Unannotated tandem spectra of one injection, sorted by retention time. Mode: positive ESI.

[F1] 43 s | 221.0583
Ion m/z | int
:-: | :-:
80.049 | 180
84.949 | 143
107.049 | 106
108.065 | 171
145.012 | 97
172.957 | 92
177.000 | 97
178.975 | 55
185.078 | 236
186.084 | 324
196.920 | 83
202.110 | 88
205.035 | 55
212.942 | 74
221.061 | 999

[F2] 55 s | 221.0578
Ion m/z | int
:-: | :-:
84.961 | 23
107.060 | 164
108.066 | 145
113.094 | 31
141.956 | 27
143.045 | 27
160.078 | 23
160.101 | 21
179.112 | 31
184.077 | 31
185.082 | 249
186.087 | 362
192.998 | 24
193.032 | 26
197.026 | 23
215.990 | 33
216.983 | 32
221.055 | 999

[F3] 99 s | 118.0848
Ion m/z | int
:-: | :-:
96.994 | 63
108.957 | 107
118.084 | 999

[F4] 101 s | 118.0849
Ion m/z | int
:-: | :-:
87.537 | 105
96.993 | 119
99.004 | 43
105.619 | 54
105.726 | 72
118.084 | 999

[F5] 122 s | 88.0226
Ion m/z | int
:-: | :-:
77.995 | 999

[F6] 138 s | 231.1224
Ion m/z | int
:-: | :-:
105.068 | 105
119.061 | 84
141.043 | 100
157.052 | 67
158.070 | 146
158.094 | 176
159.074 | 88
186.032 | 84
186.064 | 125
187.027 | 84
202.088 | 109
203.019 | 71
203.089 | 468
204.982 | 150
208.076 | 105
221.018 | 88
227.961 | 88
231.123 | 999

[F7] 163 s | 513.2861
Ion m/z | int
:-: | :-:
84.040 | 113
126.055 | 93
167.121 | 73
171.154 | 73
197.126 | 108
199.145 | 126
217.132 | 73
223.080 | 73
224.004 | 75
245.112 | 999
246.118 | 106
339.075 | 81
342.182 | 131
355.114 | 98
365.083 | 75
368.985 | 75
455.258 | 206
455.274 | 191

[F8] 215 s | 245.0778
Ion m/z | int
:-: | :-:
75.940 | 39
98.059 | 52
120.080 | 113
122.001 | 49
139.046 | 39
142.046 | 48
144.106 | 69
149.027 | 61
150.017 | 27
153.022 | 33
154.071 | 51
165.157 | 33
201.009 | 31
201.042 | 51
207.958 | 51
213.039 | 33
241.008 | 33
245.078 | 999

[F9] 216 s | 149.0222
Ion m/z | int
:-: | :-:
84.042 | 53
121.027 | 396
125.071 | 74
149.021 | 999

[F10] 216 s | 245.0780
Ion m/z | int
:-: | :-:
95.081 | 57
120.079 | 295
121.084 | 64
143.992 | 40
149.027 | 49
152.074 | 70
153.063 | 55
156.051 | 45
160.893 | 51
162.030 | 53
185.017 | 30
197.088 | 26
206.009 | 49
217.029 | 66
220.924 | 55
245.078 | 999

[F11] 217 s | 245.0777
Ion m/z | int
:-: | :-:
120.078 | 69
133.964 | 89
154.071 | 124
155.002 | 104
155.076 | 104
160.037 | 64
162.965 | 64
165.005 | 79
181.008 | 99
181.128 | 129
183.000 | 109
186.038 | 148
217.133 | 94
223.002 | 84
226.040 | 114
239.017 | 109
240.991 | 109
245.082 | 999

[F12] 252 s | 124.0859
Ion m/z | int
:-: | :-:
79.052 | 93
84.962 | 96
101.992 | 108
104.057 | 50
124.084 | 999

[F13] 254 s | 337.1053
Ion m/z | int
:-: | :-:
82.943 | 79
84.962 | 81
103.982 | 69
186.215 | 64
210.899 | 88
220.907 | 69
238.046 | 64
259.956 | 74
290.098 | 56
293.819 | 59
294.963 | 103
307.089 | 61
310.911 | 59
312.865 | 61
313.107 | 64
314.951 | 64
331.120 | 187
337.106 | 999

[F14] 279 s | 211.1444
Ion m/z | int
:-: | :-:
84.963 | 57
86.094 | 157
98.058 | 54
114.089 | 159
133.957 | 45
138.125 | 70
143.995 | 39
154.074 | 243
162.011 | 30
167.023 | 45
172.031 | 54
177.166 | 50
183.147 | 54
184.163 | 68
188.016 | 25
193.141 | 59
195.068 | 39
211.146 | 999

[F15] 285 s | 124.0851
Ion m/z | int
:-: | :-:
84.958 | 178
95.037 | 145
97.075 | 87
106.071 | 95
108.957 | 95
114.965 | 112
116.974 | 66
124.084 | 999

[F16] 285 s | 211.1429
Ion m/z | int
:-: | :-:
84.955 | 57
86.095 | 178
99.062 | 57
105.070 | 103
114.089 | 85
115.999 | 68
127.125 | 92
138.055 | 68
143.999 | 75
150.022 | 39
168.133 | 57
170.960 | 75
179.006 | 71
211.146 | 999

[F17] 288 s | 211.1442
Ion m/z | int
:-: | :-:
86.096 | 112
98.059 | 308
110.060 | 112
110.092 | 100
112.027 | 108
114.094 | 117
127.040 | 142
127.084 | 87
138.135 | 92
158.961 | 96
162.008 | 133
174.968 | 129
184.955 | 117
186.970 | 92
186.997 | 87
199.871 | 96
209.108 | 171
211.146 | 999

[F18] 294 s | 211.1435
Ion m/z | int
:-: | :-:
84.043 | 72
86.094 | 292
98.065 | 139
108.913 | 83
114.090 | 58
115.995 | 67
118.928 | 97
138.098 | 64
138.125 | 61
153.974 | 53
154.074 | 42
155.149 | 70
164.999 | 53
211.140 | 999

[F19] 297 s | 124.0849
Ion m/z | int
:-: | :-:
83.050 | 77
106.073 | 174
108.053 | 81
109.029 | 127
118.956 | 73
119.952 | 69
124.084 | 999

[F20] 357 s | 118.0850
Ion m/z | int
:-: | :-:
76.933 | 161
94.939 | 111
118.084 | 999

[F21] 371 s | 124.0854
Ion m/z | int
:-: | :-:
84.045 | 119
84.960 | 106
92.946 | 93
106.068 | 85
115.958 | 152
124.087 | 999

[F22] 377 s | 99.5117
Ion m/z | int
:-: | :-:
79.000 | 59
88.004 | 450
89.004 | 101
97.009 | 999
98.011 | 111

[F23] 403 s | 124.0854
Ion m/z | int
:-: | :-:
83.057 | 36
102.937 | 43
106.073 | 93
115.961 | 33
124.088 | 999

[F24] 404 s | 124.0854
Ion m/z | int
:-: | :-:
105.028 | 51
116.971 | 41
124.086 | 999

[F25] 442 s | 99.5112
Ion m/z | int
:-: | :-:
78.996 | 149
88.003 | 243
89.013 | 107
92.947 | 73
97.009 | 999
98.009 | 269

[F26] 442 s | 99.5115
Ion m/z | int
:-: | :-:
88.005 | 109
97.009 | 999
97.467 | 73
97.507 | 76
97.634 | 49
98.007 | 94
99.512 | 112

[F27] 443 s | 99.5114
Ion m/z | int
:-: | :-:
88.003 | 302
93.001 | 91
97.009 | 999
98.006 | 88

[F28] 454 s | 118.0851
Ion m/z | int
:-: | :-:
74.937 | 54
75.947 | 68
76.933 | 165
94.942 | 104
96.938 | 45
104.942 | 102
106.012 | 43
115.962 | 88
118.084 | 999

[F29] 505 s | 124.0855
Ion m/z | int
:-: | :-:
83.053 | 15
107.058 | 10
116.971 | 10
124.086 | 999

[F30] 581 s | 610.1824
Ion m/z | int
:-: | :-:
149.044 | 403
167.054 | 253
239.093 | 474
268.982 | 216
281.298 | 203
282.278 | 285
283.034 | 229
285.011 | 556
299.062 | 672
310.313 | 350
327.334 | 179
355.069 | 999
356.065 | 237
357.065 | 185
373.084 | 177
400.986 | 195
565.566 | 409
566.574 | 285

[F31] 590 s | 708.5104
Ion m/z | int
:-: | :-:
251.048 | 100
307.110 | 31
327.077 | 189
383.141 | 128
384.142 | 32
439.202 | 241
440.207 | 51
495.265 | 419
496.270 | 132
551.329 | 93
552.337 | 56
607.395 | 258
608.396 | 103
609.409 | 29
663.454 | 999
664.457 | 457
665.461 | 110
708.509 | 92

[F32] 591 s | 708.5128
Ion m/z | int
:-: | :-:
251.048 | 58
327.076 | 155
328.082 | 44
383.141 | 115
439.202 | 232
440.205 | 85
495.265 | 448
496.269 | 132
551.329 | 101
552.335 | 28
607.390 | 228
608.395 | 124
663.455 | 999
664.457 | 450
665.462 | 80
708.510 | 94

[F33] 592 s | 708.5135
Ion m/z | int
:-: | :-:
251.046 | 56
327.078 | 144
328.082 | 23
383.140 | 112
439.203 | 248
440.208 | 51
495.266 | 392
496.268 | 111
497.271 | 33
551.328 | 90
552.331 | 48
607.390 | 296
608.396 | 118
663.455 | 999
664.458 | 418
665.460 | 97
708.511 | 107

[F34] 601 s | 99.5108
Ion m/z | int
:-: | :-:
78.996 | 127
79.990 | 48
83.995 | 71
87.003 | 114
88.003 | 273
88.072 | 29
89.000 | 162
96.929 | 54
97.010 | 999
97.113 | 67
98.005 | 114

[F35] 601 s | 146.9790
Ion m/z | int
:-: | :-:
75.922 | 60
76.931 | 86
104.950 | 86
105.947 | 50
106.946 | 116
111.081 | 70
116.959 | 186
117.956 | 70
118.969 | 204
119.973 | 108
120.963 | 146
122.969 | 53
123.962 | 999
128.961 | 194
131.048 | 88
133.957 | 83
134.962 | 169
135.964 | 146

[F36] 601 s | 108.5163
Ion m/z | int
:-: | :-:
77.998 | 156
86.006 | 153
87.004 | 999
88.003 | 231
90.946 | 44
91.932 | 36
95.009 | 53
96.008 | 904
97.008 | 663
97.928 | 38
98.009 | 124
105.013 | 160
106.014 | 431
106.952 | 50
107.009 | 84

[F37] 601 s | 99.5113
Ion m/z | int
:-: | :-:
78.997 | 49
79.995 | 22
83.993 | 25
87.000 | 22
88.003 | 500
89.000 | 90
96.008 | 110
97.009 | 999
98.006 | 135

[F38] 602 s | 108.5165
Ion m/z | int
:-: | :-:
77.998 | 47
78.996 | 24
86.005 | 176
87.003 | 999
88.005 | 97
95.009 | 32
96.008 | 714
97.008 | 209
98.013 | 41
99.010 | 65
99.950 | 39
105.014 | 153
106.013 | 101

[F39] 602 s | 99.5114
Ion m/z | int
:-: | :-:
83.997 | 59
87.004 | 254
87.979 | 43
88.003 | 338
88.026 | 42
89.001 | 194
90.947 | 21
93.002 | 34
96.007 | 182
96.126 | 29
96.971 | 27
97.008 | 999
97.097 | 37
98.006 | 164

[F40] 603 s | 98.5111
Ion m/z | int
:-: | :-:
77.997 | 62
86.007 | 109
86.025 | 24
87.003 | 780
88.003 | 88
88.999 | 49
90.096 | 21
90.949 | 23
91.964 | 23
95.010 | 78
96.008 | 999
97.010 | 308

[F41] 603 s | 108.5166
Ion m/z | int
:-: | :-:
77.998 | 114
86.005 | 53
87.003 | 999
87.047 | 31
88.005 | 22
95.010 | 52
96.007 | 896
97.010 | 72
99.011 | 51
99.944 | 31
105.014 | 182
106.016 | 42

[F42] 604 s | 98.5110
Ion m/z | int
:-: | :-:
77.998 | 42
86.005 | 95
87.003 | 999
88.005 | 50
88.020 | 32
90.945 | 73
96.008 | 888
97.008 | 140

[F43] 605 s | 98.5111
Ion m/z | int
:-: | :-:
77.995 | 39
86.004 | 68
87.004 | 726
90.945 | 82
91.102 | 22
92.949 | 23
95.013 | 41
96.008 | 999
97.009 | 58

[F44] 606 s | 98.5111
Ion m/z | int
:-: | :-:
77.997 | 98
86.005 | 54
87.003 | 931
88.004 | 50
89.010 | 21
90.946 | 38
95.012 | 51
96.008 | 999
97.008 | 22

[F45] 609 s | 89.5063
Ion m/z | int
:-: | :-:
77.996 | 46
86.006 | 55
87.003 | 999

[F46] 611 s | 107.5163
Ion m/z | int
:-: | :-:
77.002 | 128
77.994 | 86
86.006 | 909
87.003 | 490
88.929 | 54
90.903 | 125
93.016 | 64
95.011 | 999
96.006 | 458
104.009 | 86

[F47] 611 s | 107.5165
Ion m/z | int
:-: | :-:
86.005 | 999
87.003 | 507
88.929 | 159
90.943 | 67
95.010 | 662
95.124 | 78
96.010 | 223
98.011 | 92
99.004 | 99
105.007 | 96

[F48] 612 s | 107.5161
Ion m/z | int
:-: | :-:
80.033 | 168
86.004 | 305
87.002 | 690
88.929 | 107
88.950 | 248
90.006 | 107
93.020 | 137
95.010 | 999
96.009 | 568
97.006 | 111
99.011 | 99
99.138 | 53
99.956 | 65
104.014 | 84

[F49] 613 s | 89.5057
Ion m/z | int
:-: | :-:
77.998 | 87
86.005 | 32
87.003 | 999

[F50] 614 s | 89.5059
Ion m/z | int
:-: | :-:
77.998 | 73
86.006 | 52
87.002 | 999

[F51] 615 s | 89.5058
Ion m/z | int
:-: | :-:
77.998 | 54
86.005 | 44
87.003 | 999

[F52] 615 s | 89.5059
Ion m/z | int
:-: | :-:
77.998 | 54
86.006 | 68
87.003 | 999

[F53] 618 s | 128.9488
Ion m/z | int
:-: | :-:
84.042 | 129
87.002 | 155
88.935 | 86
90.932 | 103
94.006 | 129
96.122 | 47
97.006 | 121
98.013 | 155
99.013 | 142
106.033 | 151
106.941 | 90
107.946 | 134
110.016 | 90
113.949 | 60
116.935 | 86
116.969 | 73
118.962 | 108
128.949 | 999

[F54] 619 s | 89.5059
Ion m/z | int
:-: | :-:
77.996 | 42
84.003 | 20
86.003 | 63
87.003 | 999

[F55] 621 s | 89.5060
Ion m/z | int
:-: | :-:
77.998 | 103
86.002 | 88
87.002 | 999

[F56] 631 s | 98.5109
Ion m/z | int
:-: | :-:
77.996 | 107
87.004 | 999
87.083 | 47
90.948 | 53
96.009 | 802

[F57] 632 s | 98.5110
Ion m/z | int
:-: | :-:
77.996 | 188
82.995 | 139
87.003 | 999
96.007 | 732

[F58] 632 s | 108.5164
Ion m/z | int
:-: | :-:
77.997 | 39
87.004 | 999
95.011 | 127
96.008 | 497
96.100 | 27
98.009 | 61
99.015 | 81
99.946 | 59
100.943 | 44
105.015 | 127

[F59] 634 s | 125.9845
Ion m/z | int
:-: | :-:
81.032 | 83
84.958 | 999
85.963 | 65
102.946 | 158
108.039 | 61
109.033 | 115
115.922 | 83
115.953 | 83
115.968 | 75
120.982 | 93

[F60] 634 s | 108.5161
Ion m/z | int
:-: | :-:
77.996 | 188
82.996 | 44
85.993 | 34
87.004 | 671
88.888 | 35
95.010 | 118
96.008 | 999
99.010 | 29
99.947 | 29
100.015 | 34
104.014 | 44
105.013 | 203

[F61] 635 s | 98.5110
Ion m/z | int
:-: | :-:
78.001 | 68
87.003 | 919
90.949 | 140
96.007 | 999
96.105 | 68

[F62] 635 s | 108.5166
Ion m/z | int
:-: | :-:
77.997 | 133
87.003 | 520
90.949 | 30
94.006 | 29
94.990 | 33
95.009 | 82
96.009 | 999
97.013 | 86
97.029 | 48
98.940 | 26
99.007 | 37
99.948 | 25
105.008 | 61

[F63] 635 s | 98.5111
Ion m/z | int
:-: | :-:
78.000 | 63
86.005 | 89
87.004 | 999
90.946 | 50
96.008 | 629

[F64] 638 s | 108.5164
Ion m/z | int
:-: | :-:
87.004 | 999
96.009 | 841
97.950 | 61
105.012 | 201

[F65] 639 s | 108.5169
Ion m/z | int
:-: | :-:
77.999 | 235
82.065 | 33
86.005 | 150
87.003 | 999
90.946 | 29
95.010 | 67
95.986 | 71
96.008 | 566
105.011 | 50
106.012 | 73

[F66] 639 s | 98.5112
Ion m/z | int
:-: | :-:
86.016 | 117
87.004 | 999
95.013 | 98
96.008 | 384

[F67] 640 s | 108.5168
Ion m/z | int
:-: | :-:
78.001 | 81
86.006 | 118
87.004 | 999
88.949 | 53
90.901 | 44
90.948 | 39
95.010 | 145
96.008 | 498
97.006 | 74
99.014 | 138
105.018 | 92
106.015 | 44

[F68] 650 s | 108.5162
Ion m/z | int
:-: | :-:
77.999 | 76
86.062 | 76
87.002 | 999
90.902 | 36
95.011 | 70
96.007 | 379
105.014 | 154
106.010 | 84

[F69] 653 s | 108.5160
Ion m/z | int
:-: | :-:
86.004 | 66
87.002 | 560
90.952 | 105
95.976 | 68
96.008 | 999
97.951 | 95
99.013 | 66
99.955 | 50
105.015 | 87

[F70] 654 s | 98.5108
Ion m/z | int
:-: | :-:
87.003 | 999
90.943 | 76
90.957 | 65
96.009 | 419

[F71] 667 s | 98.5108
Ion m/z | int
:-: | :-:
87.003 | 999
95.014 | 117
96.008 | 660

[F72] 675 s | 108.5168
Ion m/z | int
:-: | :-:
84.000 | 107
87.001 | 523
90.005 | 226
96.007 | 999

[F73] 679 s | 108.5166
Ion m/z | int
:-: | :-:
77.994 | 70
79.016 | 93
86.004 | 119
86.950 | 47
87.003 | 999
87.031 | 44
87.047 | 60
88.005 | 60
90.944 | 106
95.012 | 166
96.007 | 691
99.947 | 49
105.015 | 233

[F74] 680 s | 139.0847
Ion m/z | int
:-: | :-:
83.949 | 110
90.946 | 71
95.013 | 90
100.940 | 79
102.945 | 47
104.940 | 67
109.075 | 106
111.054 | 83
111.090 | 79
121.074 | 138
124.981 | 110
125.056 | 150
131.953 | 90
139.084 | 999

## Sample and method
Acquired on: maXis 4G
Sample: run type: blank
Dataset: AMG Bloom Attack
